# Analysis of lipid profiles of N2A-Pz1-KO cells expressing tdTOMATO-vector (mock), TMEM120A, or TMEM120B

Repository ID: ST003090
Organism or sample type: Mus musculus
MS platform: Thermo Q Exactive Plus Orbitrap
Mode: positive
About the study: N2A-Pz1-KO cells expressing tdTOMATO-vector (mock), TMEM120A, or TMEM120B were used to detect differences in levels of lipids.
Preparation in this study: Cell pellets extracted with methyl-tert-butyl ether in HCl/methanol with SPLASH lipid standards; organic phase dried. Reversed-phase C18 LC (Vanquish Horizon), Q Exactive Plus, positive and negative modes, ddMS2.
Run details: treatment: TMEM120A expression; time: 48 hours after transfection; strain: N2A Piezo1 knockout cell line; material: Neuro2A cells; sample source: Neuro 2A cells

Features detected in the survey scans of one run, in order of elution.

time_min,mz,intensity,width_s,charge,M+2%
18.25,895.882,3.8e5,15,1,-
18.26,593.586,6.0e5,12,-,-
18.26,936.930,5.4e5,12,1,-
18.26,566.558,2.4e5,13,-,-
18.27,849.826,4.8e5,11,1,21
18.27,950.946,4.1e5,12,1,25
18.27,537.524,4.1e5,13,1,8
18.27,948.894,2.0e5,14,-,-
18.28,876.845,2.0e5,13,-,-
18.29,594.589,2.5e5,13,1,-
18.30,565.555,6.0e5,13,-,-
18.30,922.908,1.4e5,12,-,-
18.30,938.937,1.2e5,12,1,-
18.30,875.842,3.4e5,11,-,-
18.30,949.897,1.5e5,13,-,-
18.31,962.946,5.2e5,13,1,24
18.31,974.910,1.2e5,17,1,-
18.32,976.962,3.8e5,12,1,28
18.32,921.902,3.7e5,14,-,-
18.32,563.539,1.8e5,13,1,-
18.34,619.602,1.7e5,15,1,-
18.34,1002.977,1.2e5,15,-,-
18.34,592.574,9.6e4,15,-,-
18.36,899.830,2.9e5,14,1,-
18.36,947.918,1.8e5,13,-,-
18.36,988.962,1.8e5,13,-,-
18.37,591.570,2.3e5,15,-,-
18.38,923.839,6.1e5,15,1,22
18.39,946.914,2.5e5,15,-,-
18.39,989.965,1.4e5,12,-,-
18.39,1003.981,1.1e5,15,-,-
18.40,901.856,9.5e4,12,1,-
18.47,944.899,5.0e5,16,1,-
18.47,949.855,1.1e5,13,1,-
18.50,941.849,2.7e5,12,1,-
18.50,880.868,2.2e5,18,1,-
18.50,1006.972,9.4e4,12,1,27
18.53,965.921,1.5e5,14,1,-
18.53,969.872,1.0e5,12,-,-
18.53,1047.004,9.0e4,13,-,-
